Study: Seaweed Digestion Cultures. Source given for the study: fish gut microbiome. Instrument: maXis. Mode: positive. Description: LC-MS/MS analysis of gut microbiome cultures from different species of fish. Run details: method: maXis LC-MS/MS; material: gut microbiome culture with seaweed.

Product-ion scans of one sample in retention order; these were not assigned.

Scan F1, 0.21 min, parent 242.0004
218.984|100.00 182.963|95.51 200.974|83.45 190.989|82.28 138.973|81.59 162.994|79.39 126.974|78.91 108.963|74.32 154.968|74.12 84.961|58.20 144.984|55.47 172.979|47.27 109.964|23.72 110.961|23.24 164.992|22.30 219.986|20.42 220.981|20.31 184.962|20.10 156.967|19.63 163.995|19.14 183.965|18.95 128.972|18.91 192.985|18.21 201.976|17.61 139.975|17.41 145.985|16.37 140.972|15.39 127.974|15.06 155.970|14.97 202.973|14.58 174.977|14.54 116.989|14.39 98.979|13.88 191.990|13.57 146.982|12.73 142.950|11.30

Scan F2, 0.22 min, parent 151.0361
86.994|100.00 110.010|59.81 128.020|48.32 105.004|35.55 82.015|34.99 96.990|29.17 100.026|17.44 111.011|14.50 87.996|11.50 123.015|10.03 129.022|8.17 146.031|8.02 124.996|7.62 97.991|6.93 107.000|6.08 106.008|5.18 88.993|5.11 134.979|5.04 83.016|4.31

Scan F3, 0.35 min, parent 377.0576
259.031|100.00 241.020|85.55 277.041|41.21 223.010|24.60 159.015|20.87 260.033|18.86 213.026|16.61 242.022|14.98 261.030|14.23 141.004|13.18 195.015|13.06 177.026|12.52 243.019|11.23 231.036|11.11 197.031|9.48 131.020|7.70 113.010|6.92 278.043|6.37 169.010|5.63 279.042|5.54 215.039|5.29 233.049|4.49

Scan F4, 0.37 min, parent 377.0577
259.031|100.00 241.020|87.99 277.041|42.09 223.010|26.61 159.015|19.64 213.025|18.53 260.033|18.23 242.022|16.44 141.005|14.23 261.030|14.03 231.035|13.83 177.026|13.48 195.015|12.30 243.019|11.98 197.031|9.41 278.044|7.89 131.020|6.55 215.039|6.37 113.009|6.25 279.041|6.03 169.010|4.89 224.012|4.64

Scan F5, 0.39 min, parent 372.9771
156.982|100.00 259.031|83.59 241.021|70.21 174.992|64.21 277.040|35.21 193.003|27.86 223.011|25.22 159.014|21.47 177.026|14.23 141.005|14.21 231.035|14.09 213.026|13.59 195.014|13.48 254.951|13.11 138.972|11.24 136.926|10.87 131.020|8.85 272.960|7.75 215.041|7.67 113.010|6.77 169.012|6.63 154.938|5.47 197.031|5.24 236.940|5.13 157.985|4.99 195.038|4.70 176.002|4.26 275.007|4.03

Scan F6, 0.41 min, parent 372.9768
156.982|100.00 174.993|50.20 193.004|30.86 241.021|19.09 259.029|13.04 254.952|12.24 138.972|11.69 231.033|8.64 236.937|8.56 154.936|8.24 157.985|7.68 172.945|6.74 277.039|6.14 136.924|6.10 223.009|4.28

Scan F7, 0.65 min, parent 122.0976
105.071|100.00 103.056|73.29 77.040|61.96 105.046|35.21 79.056|33.40 106.075|15.65 95.051|14.26 104.061|11.07 78.044|4.72

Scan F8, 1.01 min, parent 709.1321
622.028|100.00 623.035|16.71 88.113|10.69 540.014|5.37

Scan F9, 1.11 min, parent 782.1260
144.083|100.00 622.028|23.99 161.109|22.80 145.086|22.67

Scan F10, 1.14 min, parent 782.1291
144.082|100.00 622.027|21.56 161.109|18.98 145.085|11.77

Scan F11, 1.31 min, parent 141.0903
115.056|100.00 117.059|69.38 91.056|52.34 127.054|20.23 128.060|13.55 90.048|7.80

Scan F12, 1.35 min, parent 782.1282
144.082|100.00 161.109|16.99 622.028|15.50 145.085|13.61

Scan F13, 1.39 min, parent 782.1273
144.082|100.00 161.109|20.04 622.030|18.27 145.085|10.93

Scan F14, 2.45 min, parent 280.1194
137.061|100.00 119.050|26.86 91.054|17.55 120.054|8.86 138.066|8.20 201.047|6.74 189.057|5.13 166.949|5.02 263.092|4.63 147.093|4.57

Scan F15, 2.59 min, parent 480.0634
155.034|100.00 107.051|70.56 187.007|58.50 127.040|20.62 122.027|12.16 341.031|9.62 188.009|9.45 294.069|7.41 156.040|6.58 173.045|6.08 201.056|5.97 313.040|4.81 145.068|4.20

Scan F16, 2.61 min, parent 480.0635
155.035|100.00 187.006|71.88 107.051|64.11 127.041|33.45 173.045|15.37 156.040|9.63 188.008|8.63 294.069|7.83 122.028|6.40 341.036|5.81 108.054|5.58 129.055|5.51 276.051|4.75 164.920|4.08

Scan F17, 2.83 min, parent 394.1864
244.214|100.00 236.070|36.91 394.186|35.60 114.104|30.03 168.007|18.25 245.217|13.85 238.067|12.15 156.114|11.83 227.189|11.58 190.064|9.98 86.098|9.36 122.002|6.74 149.997|4.98 162.069|4.60 131.131|4.39 202.192|4.35 170.004|4.24

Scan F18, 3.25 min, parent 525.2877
525.288|100.00 201.124|9.78 86.098|4.95 134.026|4.83

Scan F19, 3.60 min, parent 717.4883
717.488|100.00 715.481|3.96

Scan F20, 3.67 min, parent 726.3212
301.156|100.00 302.157|31.54 180.102|14.94 422.176|14.43 482.233|13.18 423.180|6.00 605.305|5.45 303.160|5.30

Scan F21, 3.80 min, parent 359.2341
359.234|100.00 350.229|48.88 341.223|25.83 350.733|22.03 332.218|17.50 237.146|13.53 341.725|11.24 323.212|6.84 332.721|6.14 351.233|5.69 323.714|4.85 228.140|3.94 246.148|3.73 166.160|3.42 187.103|3.30 291.177|3.21 314.210|3.11 259.141|2.74 342.232|2.53 270.166|2.28 224.152|2.22 287.189|2.06 196.106|2.01

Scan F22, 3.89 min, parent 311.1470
156.078|100.00 156.012|41.94 108.046|33.47 92.051|19.49 245.105|13.17 218.024|10.70 154.062|9.11 173.060|7.69 155.070|7.47 157.080|6.63 230.081|4.77

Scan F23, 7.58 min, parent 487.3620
487.361|100.00 375.175|13.93 319.111|12.51 263.049|8.97 376.179|5.38 320.113|3.02 431.241|2.93 196.867|2.35 123.042|1.98 140.903|1.19 123.081|1.14 254.825|1.12 432.249|1.03 198.859|0.91 323.139|0.90 224.095|0.87 147.002|0.83

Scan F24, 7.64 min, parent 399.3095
399.308|100.00 123.041|11.40 211.095|10.42 209.082|8.97 80.949|4.97 195.103|4.91 221.121|4.79

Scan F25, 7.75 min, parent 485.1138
485.111|100.00 123.043|14.34 237.110|6.02 209.076|5.97 482.276|5.42 253.138|5.26 80.948|5.20 181.083|5.20 255.114|4.82 193.084|4.71 198.864|4.65 153.051|4.49 139.076|4.38 191.030|4.33 483.249|4.33 256.821|4.27 128.955|4.16

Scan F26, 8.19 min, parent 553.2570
553.257|100.00 419.185|11.79 237.112|11.65 80.950|10.80 550.636|9.81 551.281|8.49 265.102|8.03 123.041|7.70 223.097|7.70 200.860|7.64 195.063|7.18 205.045|7.11 197.077|6.45 252.092|5.92 235.130|5.86 323.141|5.86 437.199|5.73 167.074|5.60 162.101|5.40 198.866|5.27 279.120|5.14 147.006|5.07 205.088|5.07

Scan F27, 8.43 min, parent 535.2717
535.270|100.00 507.278|13.32 355.071|7.53 435.255|5.70 285.010|5.55 447.219|5.54 508.280|4.82 267.000|3.98 299.061|3.41 223.066|3.26 281.053|3.14 506.233|2.85 225.040|1.89 433.204|1.57 356.069|1.56 533.412|1.50 434.251|1.12 462.241|1.11 463.290|1.08 286.011|1.05 371.101|1.04 90.977|1.03 448.231|1.00 282.049|0.98 509.280|0.98 137.061|0.94 195.105|0.92 461.231|0.91 149.046|0.88 223.096|0.88 211.096|0.87 267.124|0.85 207.037|0.83 226.049|0.83 341.017|0.83 107.089|0.81

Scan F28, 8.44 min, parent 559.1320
559.132|100.00 357.067|2.23 557.242|2.03 287.006|1.81 123.043|1.58 313.166|1.18 137.060|1.09 237.107|1.08 358.075|1.05 557.420|1.05 128.955|1.04 225.071|1.03 181.079|1.02 197.076|0.98 259.129|0.98 557.320|0.98 198.865|0.97 337.160|0.94 163.073|0.87 375.100|0.83 195.100|0.82

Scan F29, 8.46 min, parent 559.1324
559.131|100.00 197.080|8.92 123.044|8.16 195.102|6.52 80.948|5.57 251.130|5.41 209.076|5.37 557.291|4.88 198.861|4.42 267.121|4.42 137.060|4.23 311.152|4.19 365.200|4.16 196.868|4.12 253.107|4.00 181.091|3.93 207.102|3.81 235.130|3.51 122.037|3.47 501.378|3.28 301.063|3.24 557.372|3.24 138.903|3.05 445.206|2.90

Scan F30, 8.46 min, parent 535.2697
535.272|100.00 355.069|22.61 507.278|13.05 223.065|12.00 211.093|7.02 447.212|6.92 351.182|6.87 285.008|6.03 123.041|5.93 209.079|5.63 223.094|5.63 311.149|5.48 299.061|5.38 420.238|5.33 221.120|5.18 267.003|4.53 319.228|4.43 265.150|4.33 533.258|4.33 237.111|4.18 225.041|4.13 224.070|4.03 80.949|3.98 356.064|3.78 448.219|3.78

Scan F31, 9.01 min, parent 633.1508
633.150|100.00 357.069|3.20 123.042|2.55 631.486|2.19 631.320|2.04 209.078|1.86 225.061|1.74 356.067|1.67 358.066|1.53 137.058|1.13 197.079|1.13 193.084|1.12 311.149|1.10 249.109|1.08 211.096|1.02 573.394|1.01 227.043|0.98 237.111|0.96 327.145|0.95 267.119|0.93 571.421|0.91 223.065|0.90 177.088|0.86 355.068|0.86 279.124|0.82 167.065|0.80 357.154|0.80 235.095|0.78 253.101|0.78 132.987|0.76 207.030|0.75 163.073|0.73 179.072|0.70 223.091|0.70 302.799|0.70 195.097|0.68

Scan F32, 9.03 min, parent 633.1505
633.150|100.00 123.044|4.42 179.072|2.94 357.072|2.66 80.950|2.37 237.113|2.17 181.084|2.09 209.083|1.88 299.061|1.83 216.924|1.80 132.988|1.72 239.094|1.66 309.131|1.64 123.081|1.63 225.049|1.62 184.896|1.60 293.173|1.52 163.075|1.46 177.088|1.44 137.059|1.43 223.067|1.40 271.131|1.37 631.583|1.37 295.155|1.34 631.514|1.34 153.054|1.33 267.119|1.30 277.144|1.30 258.822|1.28 251.127|1.26 223.095|1.23 149.050|1.18 244.848|1.17 279.157|1.14 321.250|1.14 475.387|1.14

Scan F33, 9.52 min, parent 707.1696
707.169|100.00 123.041|2.68 293.135|1.75 237.110|1.70 356.073|1.48 355.071|1.06 365.190|1.04 309.172|1.03 705.499|1.03 242.843|0.97 363.180|0.94 197.079|0.92 705.362|0.91 254.108|0.91 267.121|0.90 337.166|0.89 367.170|0.89 360.034|0.86 235.131|0.86 137.056|0.84 253.100|0.83 138.907|0.83 258.815|0.83 357.069|0.83 209.080|0.81 705.567|0.81 195.101|0.80 213.012|0.79 307.152|0.77 196.867|0.77 179.073|0.76 285.136|0.76 251.126|0.75 181.086|0.75 223.062|0.73 233.148|0.73

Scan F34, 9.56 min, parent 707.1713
707.170|100.00 193.083|15.10 123.044|14.54 181.084|14.05 311.146|11.31 705.366|10.75 323.144|10.57 705.501|10.00 237.104|9.01 265.104|8.95 137.059|8.51 198.084|8.51 209.082|8.26 407.204|7.89 253.105|7.71 705.449|7.52 295.152|7.34 197.080|6.71 209.121|6.71 353.159|6.40 195.102|6.34 309.165|6.27 198.863|6.22 233.157|6.15 351.180|6.15 291.164|6.09 335.219|6.09 367.174|6.03 251.085|5.91 280.158|5.84 279.195|5.78 163.074|5.72 266.850|5.72 381.185|5.72 184.889|5.59 256.825|5.59

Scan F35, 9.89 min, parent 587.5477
587.549|100.00 585.485|10.42 529.463|4.93 123.043|3.63 179.068|3.46 197.078|3.26 177.091|3.24 137.058|2.91 181.081|2.87 585.284|2.50 193.086|2.28 295.152|2.28 207.102|2.27 253.105|2.17 530.463|2.17 206.896|2.12 209.079|2.09 237.113|2.02 251.124|1.93 309.170|1.88 311.149|1.85 195.097|1.70 121.064|1.69 184.889|1.64 585.368|1.64 345.149|1.60 327.142|1.56 223.090|1.54 265.107|1.49 151.073|1.47 321.171|1.42 216.923|1.37 307.154|1.37 269.140|1.36 235.129|1.35 527.448|1.34

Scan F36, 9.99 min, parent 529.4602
529.458|100.00 527.443|12.35 123.043|6.09 181.087|5.61 197.079|4.29 193.086|3.88 237.110|3.34 137.058|3.02 179.069|2.73 223.099|2.71 121.063|2.70 283.116|2.51 209.077|2.42 267.121|2.38 527.244|2.38 80.949|2.33 175.037|2.11 195.101|2.09 221.114|1.73 251.129|1.46 139.074|1.41 158.964|1.40 253.108|1.40 309.172|1.35 273.119|1.34 177.088|1.33 184.888|1.30 205.045|1.30 224.102|1.28 269.137|1.27 163.073|1.25 195.060|1.21 381.186|1.19 235.133|1.18 153.052|1.16 279.159|1.13

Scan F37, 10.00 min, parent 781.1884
781.187|100.00 123.042|8.72 237.110|8.31 181.085|6.54 323.148|5.84 137.059|5.33 223.096|5.01 311.146|4.31 179.109|4.28 258.821|4.06 197.080|4.00 249.115|4.00 779.511|3.96 367.165|3.94 193.087|3.85 467.260|3.85 351.176|3.76 216.925|3.45 267.120|3.11 423.196|3.02 121.062|3.00 179.070|2.97 293.133|2.97 251.119|2.95 309.170|2.89 80.951|2.84 132.986|2.80 226.955|2.80 253.106|2.75 271.114|2.71 195.097|2.67 779.339|2.62 295.154|2.56 235.129|2.51 163.075|2.47 435.204|2.47

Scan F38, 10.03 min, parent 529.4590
529.462|100.00 123.043|25.05 237.110|11.29 527.439|11.18 137.060|11.06 295.149|9.74 267.121|9.13 209.083|9.05 193.083|8.56 221.114|8.48 197.081|7.73 253.107|6.48 249.113|6.14 195.101|5.83 311.144|5.45 223.098|5.38 196.868|5.19 239.093|5.08 283.114|5.00 125.023|4.96 293.141|4.96 211.093|4.77 80.949|4.54 263.126|4.51 271.119|4.39 165.052|4.35 473.394|4.35 239.122|4.32 369.196|4.28 251.127|4.05 527.245|3.98 179.068|3.94 205.084|3.94 181.083|3.86 365.155|3.86 121.062|3.83

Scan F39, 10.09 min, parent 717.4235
670.411|100.00 669.404|52.20 671.413|27.44 702.396|21.14 497.280|20.28 717.425|19.24 123.044|13.56 715.561|13.53 703.398|11.63 197.078|10.66 341.157|10.02 687.415|9.86 137.060|9.64 237.110|8.70 715.354|8.45 211.096|7.61 251.126|6.39 179.068|6.26 688.413|6.14 209.078|5.91 714.569|5.85 323.146|5.78 293.136|5.33 672.414|5.27 337.161|5.20 339.140|5.20 253.105|5.11 256.820|4.92 498.277|4.75 327.140|4.63 235.129|4.56 311.147|4.56 208.892|4.40 181.085|4.37 196.864|4.24 310.176|4.21

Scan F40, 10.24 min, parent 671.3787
671.383|100.00 181.084|21.20 123.044|17.19 237.110|16.70 197.077|14.15 209.080|13.89 137.059|13.02 295.153|12.90 669.341|10.06 251.130|9.71 193.086|9.07 195.100|9.01 211.095|8.27 669.542|7.76 669.613|7.54 381.190|7.25 351.178|7.18 367.175|7.12 323.149|6.96 163.074|6.74 267.122|5.88 263.127|5.81 311.143|5.65 265.106|5.53 283.118|5.46 613.560|5.36 325.164|5.30 309.167|5.21 80.951|4.89 293.137|4.89 615.537|4.73 253.141|4.66 249.113|4.57 614.549|4.57 153.053|4.41 279.120|4.34
